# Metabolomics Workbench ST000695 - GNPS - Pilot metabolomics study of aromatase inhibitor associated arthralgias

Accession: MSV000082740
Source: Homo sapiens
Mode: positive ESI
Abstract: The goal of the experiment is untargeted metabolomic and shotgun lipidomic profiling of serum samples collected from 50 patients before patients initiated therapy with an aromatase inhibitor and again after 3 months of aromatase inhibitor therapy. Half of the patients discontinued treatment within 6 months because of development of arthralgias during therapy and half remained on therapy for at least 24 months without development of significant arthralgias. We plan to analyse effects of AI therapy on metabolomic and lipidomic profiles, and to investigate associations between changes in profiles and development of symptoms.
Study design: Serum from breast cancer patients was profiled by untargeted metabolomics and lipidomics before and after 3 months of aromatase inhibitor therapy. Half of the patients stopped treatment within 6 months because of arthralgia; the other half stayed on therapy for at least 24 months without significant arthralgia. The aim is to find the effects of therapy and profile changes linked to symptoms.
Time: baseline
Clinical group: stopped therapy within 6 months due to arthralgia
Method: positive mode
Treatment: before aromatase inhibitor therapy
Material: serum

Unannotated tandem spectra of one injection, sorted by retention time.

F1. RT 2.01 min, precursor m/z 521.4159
strong (>30%): 401.1960 465.1771 503.4141 521.4197
medium (5-30%): 195.0437 213.0469 259.0101 461.2064 462.2635 504.2610

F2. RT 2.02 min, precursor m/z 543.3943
strong (>30%): 487.1620 543.3991
weak (<5%): 59.0627 104.1076 219.0425 280.9885 428.9002 483.1911 483.2131 525.3957

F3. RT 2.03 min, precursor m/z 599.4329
strong (>30%): 319.1947 599.4395
medium (5-30%): 337.2050 526.2822
weak (<5%): 59.0628 179.1069 219.1728 364.1876 470.2430 510.3524

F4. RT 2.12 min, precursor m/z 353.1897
strong (>30%): 353.1886
medium (5-30%): 83.0500 336.2929
weak (<5%): 55.0576 147.0801 147.1156 159.0189 211.0530 232.9845 250.9938

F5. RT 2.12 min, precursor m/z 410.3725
strong (>30%): 59.0623 149.0234 410.3716
medium (5-30%): 167.0320 261.1535 375.2556 393.2310 393.3186 393.3718
weak (<5%): 71.0858

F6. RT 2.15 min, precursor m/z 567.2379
strong (>30%): 567.2333
medium (5-30%): 59.0624 466.1815
weak (<5%): 195.0307 443.3217 448.1651 504.4198 509.3735 526.2352 526.2495

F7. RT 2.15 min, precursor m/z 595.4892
strong (>30%): 184.0715 401.1944 498.1003 559.4830 560.4667 577.4851
medium (5-30%): 497.0740 535.3008 535.3636 554.1188

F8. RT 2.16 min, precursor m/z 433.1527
strong (>30%): 377.0929 433.1542
medium (5-30%): 147.1161 215.1423 223.0515 271.2037 279.1134 321.0288 335.1791
weak (<5%): 244.9971

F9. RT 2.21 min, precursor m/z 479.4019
strong (>30%): 59.0630 299.1883 479.3996
weak (<5%): 59.0700

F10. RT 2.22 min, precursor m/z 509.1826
strong (>30%): 380.1017 492.2265 509.1821
medium (5-30%): 321.0345 323.0324 379.1003 397.0575 435.1525 436.1570 453.1191

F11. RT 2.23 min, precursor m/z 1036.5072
strong (>30%): 531.2747 548.2994
medium (5-30%): 397.2000 1036.5084
weak (<5%): 119.0854 263.1272 307.1187 411.1804 489.2187 547.2698

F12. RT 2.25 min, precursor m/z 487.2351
strong (>30%): 487.2403
medium (5-30%): 217.0968 235.1083 281.0702
weak (<5%): 149.0340 149.0421 151.0523 197.0169 431.1782 452.3729

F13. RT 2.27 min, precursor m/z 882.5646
strong (>30%): 377.3260 394.3518
medium (5-30%): 195.1223 532.2789 882.5664
weak (<5%): 133.0874 531.2624 533.2797 549.3054 550.2985

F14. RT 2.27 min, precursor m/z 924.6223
strong (>30%): 377.3267 394.3523
medium (5-30%): 195.1232 531.2745 924.6262
weak (<5%): 393.1070 669.4180

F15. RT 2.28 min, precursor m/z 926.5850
strong (>30%): 421.3528 438.3784
medium (5-30%): 195.1242 239.1492 377.3283 378.3262 394.3524 395.3587 396.3613 531.2789

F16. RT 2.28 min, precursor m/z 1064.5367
strong (>30%): 531.2723 576.3329
medium (5-30%): 397.1929 532.3260 533.3370 1064.5293
weak (<5%): 534.3211 551.4213 807.6691 808.6432

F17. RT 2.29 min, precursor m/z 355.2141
strong (>30%): 295.1942 313.2037
weak (<5%): 56.9681 331.2137

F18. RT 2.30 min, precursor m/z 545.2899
strong (>30%): 545.2936
medium (5-30%): 59.0621 485.2300 486.2586 487.2435 504.2024
weak (<5%): 295.1945 441.3144 487.2257

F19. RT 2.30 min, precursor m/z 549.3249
strong (>30%): 532.2770
medium (5-30%): 119.0861 120.0890 133.0651 263.1285 264.1302 398.2030
weak (<5%): 397.2003 412.1843 489.2193

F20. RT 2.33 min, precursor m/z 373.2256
strong (>30%): 295.1925 313.2020 315.1608
medium (5-30%): 245.2299 246.2312 263.2415 284.2614 338.2720 355.2194 356.1062

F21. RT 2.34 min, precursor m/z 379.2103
strong (>30%): 149.0235 249.0611 319.1814 326.2288 362.2573
medium (5-30%): 233.1954 251.2006 280.0974 308.2156 362.2390

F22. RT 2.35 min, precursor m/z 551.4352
strong (>30%): 295.1937 313.2059 534.2897 551.4331
medium (5-30%): 119.0849 120.0888 237.1642 238.1678 414.1841 491.2296

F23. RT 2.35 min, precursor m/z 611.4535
strong (>30%): 295.1929 313.2037 551.4330
medium (5-30%): 331.2130 355.2224 569.4443 576.4617 594.4750 611.4600
weak (<5%): 558.4615

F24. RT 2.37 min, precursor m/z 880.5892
strong (>30%): 531.2723 548.2988
medium (5-30%): 119.0842 151.0952 333.2968 350.3271 397.2000 880.5941
weak (<5%): 411.1783 820.5809

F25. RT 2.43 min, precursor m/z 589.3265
strong (>30%): 589.3254
medium (5-30%): 59.0629
weak (<5%): 587.4866 587.5618

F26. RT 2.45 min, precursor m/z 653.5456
strong (>30%): 653.5440
medium (5-30%): 59.0627 184.0713 579.2322 636.2869
weak (<5%): 319.1973 371.2392 459.3170 489.2124 636.2657

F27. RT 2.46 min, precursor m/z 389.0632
strong (>30%): 195.0357
medium (5-30%): 116.9680 371.0546 389.0662
weak (<5%): 118.9833 134.9782 303.1824 329.0027

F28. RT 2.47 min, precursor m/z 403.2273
strong (>30%): 321.2101 329.1589 343.2025
medium (5-30%): 95.0874 129.0202 157.0110 209.1501 213.0811 259.1494 386.3309

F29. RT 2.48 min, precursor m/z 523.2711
strong (>30%): 523.2715
medium (5-30%): 59.0627 403.2108 463.2263
weak (<5%): 184.0744 223.1455 235.1496 331.1325 421.2238 505.4335

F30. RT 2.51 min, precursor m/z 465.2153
strong (>30%): 220.1264 235.1472 331.1453
medium (5-30%): 197.0741 223.1477 236.1239 237.1625 385.2983 424.1827
weak (<5%): 225.0697
